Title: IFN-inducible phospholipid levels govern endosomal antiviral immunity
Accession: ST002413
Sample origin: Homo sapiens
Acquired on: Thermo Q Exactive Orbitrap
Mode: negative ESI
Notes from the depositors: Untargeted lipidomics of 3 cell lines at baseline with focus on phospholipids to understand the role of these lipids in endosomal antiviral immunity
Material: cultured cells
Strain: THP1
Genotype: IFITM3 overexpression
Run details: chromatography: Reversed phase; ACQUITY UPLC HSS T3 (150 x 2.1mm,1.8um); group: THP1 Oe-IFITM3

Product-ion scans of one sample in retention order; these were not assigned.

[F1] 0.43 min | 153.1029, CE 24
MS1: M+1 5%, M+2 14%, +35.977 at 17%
<peaks>
57.0331   3467
59.0124   5898
61.0484   2466
65.9971   10000
66.0336   3049
67.0290   3181
81.0445   7441
82.0399   3921
95.0239   3320
95.0602   9854
153.1023   5557
</peaks>

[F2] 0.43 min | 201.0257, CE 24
<peaks>
59.0126   10000
76.9115   373
78.9577   439
85.9446   380
116.9275   970
157.0348   1204
159.8935   803
187.8618   403
199.1341   888
199.1703   4087
201.0255   1960
</peaks>

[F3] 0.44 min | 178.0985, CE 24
<peaks>
50.0119   328
59.0125   10000
78.9578   828
89.9242   1100
90.9324   779
91.9200   1057
92.9276   1453
96.9685   3699
120.0556   1827
161.8077   439
178.0985   4409
</peaks>

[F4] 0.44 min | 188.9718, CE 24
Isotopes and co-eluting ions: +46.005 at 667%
<peaks>
59.0124   3142
105.0450   2383
135.9294   1416
159.0145   4663
160.9761   10000
161.0118   2043
178.1030   1292
</peaks>

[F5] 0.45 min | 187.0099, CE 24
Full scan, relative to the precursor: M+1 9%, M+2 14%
<peaks>
59.0124   4736
141.1279   1713
159.0144   10000
160.0160   2644
185.1176   4790
185.1541   6484
187.0105   2003
</peaks>

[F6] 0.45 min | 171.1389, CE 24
<peaks>
58.0282   1163
59.0125   1483
79.8812   1176
89.0232   2051
112.1202   1056
127.1119   5521
144.9978   1127
169.1237   1168
171.1387   10000
</peaks>

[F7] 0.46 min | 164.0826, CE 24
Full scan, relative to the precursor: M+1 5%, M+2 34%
<peaks>
59.0125   5116
66.0083   2715
83.0238   3731
90.9222   8167
96.9684   10000
105.0445   5840
106.0396   4851
109.0395   3767
115.9195   6000
116.9380   3084
118.9232   5636
120.0556   3484
120.8880   2796
121.0279   5218
121.0508   3093
138.0555   5727
164.0827   8044
</peaks>

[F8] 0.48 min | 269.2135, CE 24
<peaks>
59.0124   4480
98.0222   1543
124.0594   1444
139.1818   1578
237.8712   1617
261.0253   1744
267.2335   2205
269.2147   10000
</peaks>

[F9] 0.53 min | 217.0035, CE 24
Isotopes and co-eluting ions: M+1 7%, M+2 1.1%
<peaks>
59.0125   10000
78.9580   217
96.9684   224
174.9920   5127
217.0029   4849
</peaks>

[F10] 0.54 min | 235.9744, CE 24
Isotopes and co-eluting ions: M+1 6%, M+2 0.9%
<peaks>
59.0125   10000
191.9835   815
207.9527   334
208.9514   232
209.9483   215
235.9757   220
</peaks>

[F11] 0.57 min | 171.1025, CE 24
<peaks>
57.0332   1311
69.9792   751
71.0491   1089
83.0239   1002
89.0232   1576
127.1118   2864
153.0907   990
171.1021   10000
</peaks>

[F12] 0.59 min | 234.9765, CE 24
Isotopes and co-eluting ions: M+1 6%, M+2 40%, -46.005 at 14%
<peaks>
59.0125   10000
191.9836   834
207.9528   386
208.9511   225
</peaks>

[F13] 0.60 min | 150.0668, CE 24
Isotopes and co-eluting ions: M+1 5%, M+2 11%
<peaks>
65.0131   8081
65.9972   10000
67.0289   2573
80.0493   3315
92.0241   5933
92.0753   2241
108.0192   2280
109.0396   3533
118.8994   2070
133.0759   2158
136.0157   3074
150.0665   4814
</peaks>

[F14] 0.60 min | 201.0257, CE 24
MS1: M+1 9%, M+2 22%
<peaks>
59.0125   10000
96.0417   399
102.9251   437
116.9273   931
145.9146   496
157.0350   753
158.8928   446
159.8927   998
199.1336   928
199.1705   3472
201.0257   2881
</peaks>

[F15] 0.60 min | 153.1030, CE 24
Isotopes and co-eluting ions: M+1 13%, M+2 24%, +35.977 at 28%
<peaks>
53.9319   2137
59.0124   5557
65.9971   5513
81.0446   4917
95.0602   10000
118.8992   3193
133.0762   2947
153.1026   6616
</peaks>

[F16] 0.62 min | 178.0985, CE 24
<peaks>
58.9730   292
59.0125   10000
78.9578   492
82.9849   351
89.9244   1201
90.9223   426
90.9323   1461
91.9199   953
92.9277   1587
96.9683   2335
118.0395   441
120.0557   1289
149.0715   598
151.9515   461
178.0983   3206
</peaks>

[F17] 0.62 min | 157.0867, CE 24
<peaks>
57.0332   815
59.0125   5495
96.9689   760
99.9250   992
100.9323   3027
113.0961   3129
113.9252   2439
115.9199   10000
116.9275   1714
130.0405   1119
157.0864   9740
</peaks>

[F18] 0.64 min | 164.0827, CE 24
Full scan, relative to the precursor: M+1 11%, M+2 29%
<peaks>
59.0124   3998
71.0302   1907
74.0494   2171
83.0238   2414
90.9226   3970
96.9684   4741
98.0078   2213
105.0446   4347
115.9193   2994
117.9455   3211
118.9234   6518
119.0488   2324
119.1530   2469
119.9231   2831
120.0557   4690
121.0283   10000
121.0509   2411
123.9620   2143
130.0034   2176
138.0553   7260
164.0827   4509
</peaks>

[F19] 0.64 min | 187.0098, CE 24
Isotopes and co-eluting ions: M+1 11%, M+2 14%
<peaks>
54.0840   1047
57.9161   1031
59.0125   4509
91.0971   1387
125.0961   1707
159.0146   10000
160.0154   1643
185.1183   4783
185.1545   6064
</peaks>

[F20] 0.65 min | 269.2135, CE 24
<peaks>
59.0124   8187
220.8037   1492
221.9090   1397
237.8705   2346
269.2161   10000
</peaks>

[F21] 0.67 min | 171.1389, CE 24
<peaks>
89.0232   2491
127.1120   3538
171.1383   10000
</peaks>

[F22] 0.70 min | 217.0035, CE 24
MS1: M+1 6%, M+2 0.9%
<peaks>
59.0126   10000
60.0158   240
132.9812   250
174.9920   6323
175.9959   355
215.0090   348
217.0032   5117
</peaks>

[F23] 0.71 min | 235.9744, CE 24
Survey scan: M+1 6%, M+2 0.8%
<peaks>
59.0125   10000
60.0159   231
191.9839   737
207.9523   357
208.9523   206
235.9745   270
</peaks>

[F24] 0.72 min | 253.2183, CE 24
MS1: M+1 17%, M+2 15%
<peaks>
53.1129   1366
56.3191   1376
57.2096   1234
60.4998   1472
61.4706   1597
66.3541   1539
70.3979   1660
199.5256   1840
250.0408   1738
253.2174   10000
</peaks>

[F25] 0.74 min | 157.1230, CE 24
<peaks>
57.9744   319
58.0286   349
59.0126   1990
61.9870   284
79.9938   309
89.0228   404
99.8801   403
99.9247   916
100.9325   1085
105.0597   473
113.0961   1242
113.9252   748
114.0479   339
115.9198   3145
116.9275   995
157.1227   10000
</peaks>

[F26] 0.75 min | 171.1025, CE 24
<peaks>
59.0124   1549
59.9586   868
71.0486   750
89.0230   1147
99.0804   938
127.0754   1766
127.1119   3586
163.1318   817
168.9889   878
169.0870   1086
171.1019   10000
</peaks>

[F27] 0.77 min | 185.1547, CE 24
<peaks>
59.0125   1581
59.9988   939
92.0730   1105
107.1126   908
141.0917   1304
159.0142   1707
185.1544   10000
</peaks>

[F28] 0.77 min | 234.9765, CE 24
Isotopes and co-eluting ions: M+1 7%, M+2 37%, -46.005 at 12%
<peaks>
59.0125   10000
191.9836   760
207.9525   359
208.9509   233
</peaks>

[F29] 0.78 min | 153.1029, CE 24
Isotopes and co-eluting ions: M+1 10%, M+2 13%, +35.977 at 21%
<peaks>
59.0125   7505
65.9971   8862
66.0335   3811
67.0291   2588
81.0446   6016
95.0604   10000
122.8389   2717
134.9286   3115
153.1030   6221
</peaks>

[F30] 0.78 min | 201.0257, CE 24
<peaks>
59.0125   10000
116.9276   869
157.0355   836
159.0147   405
159.8927   663
179.1673   434
199.1348   779
199.1701   2771
201.0257   2355
</peaks>

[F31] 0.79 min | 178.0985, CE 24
<peaks>
59.0125   10000
65.0131   347
78.9577   867
83.0241   459
89.9245   529
90.9222   940
90.9323   1483
91.0290   552
91.9198   1100
92.9277   775
96.9685   2688
104.9268   403
106.0399   425
120.0559   1705
178.0983   4512
</peaks>

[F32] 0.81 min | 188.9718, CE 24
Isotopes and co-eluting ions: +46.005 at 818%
<peaks>
59.0124   2375
59.9303   1170
63.0309   1340
98.9980   1220
105.0447   3203
118.9650   1443
159.0145   4861
160.9763   10000
187.1329   1483
188.9708   1932
</peaks>

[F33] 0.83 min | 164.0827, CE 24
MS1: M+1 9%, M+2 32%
<peaks>
53.9466   2651
59.0125   4550
59.0697   2457
90.9223   6430
91.9300   3603
96.9685   6174
106.0398   6640
115.9195   4120
118.9235   9074
121.0285   10000
121.0759   3882
138.0551   5405
151.9522   3783
161.8932   4335
164.0828   6810
</peaks>

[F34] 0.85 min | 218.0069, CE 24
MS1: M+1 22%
<peaks>
59.0125   10000
60.0158   245
92.0729   316
174.9920   5210
218.0063   396
</peaks>

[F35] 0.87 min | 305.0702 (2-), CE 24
<peaks>
50.4504   711
57.7998   1177
74.0234   1937
100.0030   5562
108.2446   971
118.2838   964
126.0050   1135
128.0345   10000
141.0155   973
143.0450   8350
146.0455   1122
160.0068   1144
169.0614   8438
175.0182   1324
179.0462   2686
203.0497   3616
210.0883   2249
211.9365   1053
254.0792   2271
272.0891   6074
286.0519   1506
305.0679   1388
378.8468   1135
595.0331   1179
</peaks>

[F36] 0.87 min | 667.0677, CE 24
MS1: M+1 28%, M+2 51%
<peaks>
83.8721   1119
106.1468   942
232.9543   10000
264.9276   1812
361.9969   8374
362.9967   1482
478.1177   1109
</peaks>

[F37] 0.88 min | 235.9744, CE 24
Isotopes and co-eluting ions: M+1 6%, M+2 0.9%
<peaks>
59.0125   10000
60.0159   214
191.9834   709
207.9521   338
208.9511   223
235.9757   210
</peaks>

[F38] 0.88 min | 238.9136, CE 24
<peaks>
59.0125   10000
60.0160   663
92.0741   970
110.0237   1207
116.9274   1736
142.9246   716
194.9053   2554
238.9124   720
</peaks>

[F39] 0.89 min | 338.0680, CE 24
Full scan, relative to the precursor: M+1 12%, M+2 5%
<peaks>
62.0570   2498
86.0235   2632
92.0736   6196
128.0343   8970
143.0453   4358
145.0610   3184
179.0469   4189
181.0607   5059
199.0724   3794
254.0784   3726
272.0903   10000
334.8781   3059
338.0699   5562
</peaks>

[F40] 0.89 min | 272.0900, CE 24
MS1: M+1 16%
<peaks>
59.0124   4290
113.9253   4106
114.9329   8994
116.9276   4976
143.0456   10000
194.8251   4243
270.2535   5640
</peaks>

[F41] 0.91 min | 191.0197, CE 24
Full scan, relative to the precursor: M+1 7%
<peaks>
72.9917   212
78.9578   676
85.0283   2047
87.0075   2773
111.0077   10000
112.0112   647
117.0184   396
129.0184   947
154.9980   356
160.9764   240
173.0086   934
191.0193   2091
</peaks>

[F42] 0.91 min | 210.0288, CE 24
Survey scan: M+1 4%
<peaks>
59.0124   392
78.9578   10000
92.0754   213
96.9684   472
</peaks>

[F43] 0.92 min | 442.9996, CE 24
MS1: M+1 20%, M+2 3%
<peaks>
92.0741   5815
99.9248   10000
152.1763   4248
183.8935   5142
311.9981   4944
355.0187   5674
387.0100   7866
443.0023   6597
</peaks>

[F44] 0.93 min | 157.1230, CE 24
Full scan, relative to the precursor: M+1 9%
<peaks>
58.0285   692
59.0124   2391
70.0285   529
96.9918   592
97.0649   434
99.9247   417
100.9326   374
112.0387   573
113.0603   582
113.0959   978
114.9481   434
115.9197   1721
116.9277   618
130.0397   749
157.1228   10000
</peaks>

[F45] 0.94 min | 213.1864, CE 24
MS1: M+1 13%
<peaks>
59.0126   726
65.9605   409
69.0952   432
78.9577   4246
86.0598   491
96.9682   477
132.0289   660
146.0453   1718
168.0273   929
168.9202   1787
168.9895   713
169.9180   782
169.9930   501
213.1861   10000
</peaks>

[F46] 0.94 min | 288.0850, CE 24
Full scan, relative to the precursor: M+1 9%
<peaks>
74.0234   699
76.0106   398
78.9577   662
92.0732   677
92.0779   400
96.0079   420
96.9684   10000
100.0029   4329
101.0235   576
108.8654   377
115.0027   646
127.0500   481
128.0342   1428
132.0295   1066
155.0458   570
159.0402   745
160.0068   1439
161.8019   453
168.0290   806
169.0612   4414
170.0660   552
187.0724   7065
195.0408   553
199.0004   814
213.0521   736
254.0805   588
270.0736   1019
288.0836   930
</peaks>

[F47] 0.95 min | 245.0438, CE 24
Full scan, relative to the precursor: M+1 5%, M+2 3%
<peaks>
60.0206   99
78.9578   948
96.9682   721
102.0545   195
128.0131   121
128.0344   483
146.0452   3269
147.0490   219
152.9952   4590
153.9985   233
169.0968   112
171.0057   1617
242.8627   146
243.1955   117
245.0435   10000
</peaks>

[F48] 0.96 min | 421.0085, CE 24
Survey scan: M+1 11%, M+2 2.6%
<peaks>
78.9578   2072
96.9590   1741
96.9683   1102
211.0017   557
280.0235   278
322.0457   2485
323.0291   10000
324.0321   1243
</peaks>

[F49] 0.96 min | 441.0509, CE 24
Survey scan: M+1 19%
<peaks>
78.9579   1595
78.9616   228
92.0743   611
96.9685   10000
150.0415   548
158.9251   884
194.9447   302
207.0039   310
255.0942   886
273.1032   390
299.0831   1816
317.0946   390
343.0728   1041
344.0412   679
344.0794   371
</peaks>

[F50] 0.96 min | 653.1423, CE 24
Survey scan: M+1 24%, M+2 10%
<peaks>
73.0856   374
78.9578   1527
96.9684   753
114.9702   351
211.1503   447
306.0777   943
346.0569   10000
347.0569   1505
379.9174   492
465.8549   434
</peaks>

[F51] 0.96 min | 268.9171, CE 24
<peaks>
59.0124   1313
67.0214   341
78.9577   1687
87.0076   3958
96.9588   1394
96.9684   10000
129.0186   858
168.9901   3772
171.0057   1070
178.8834   740
180.8990   576
196.8954   1809
232.8485   516
236.8614   1583
250.8605   764
251.8195   645
267.2336   654
</peaks>
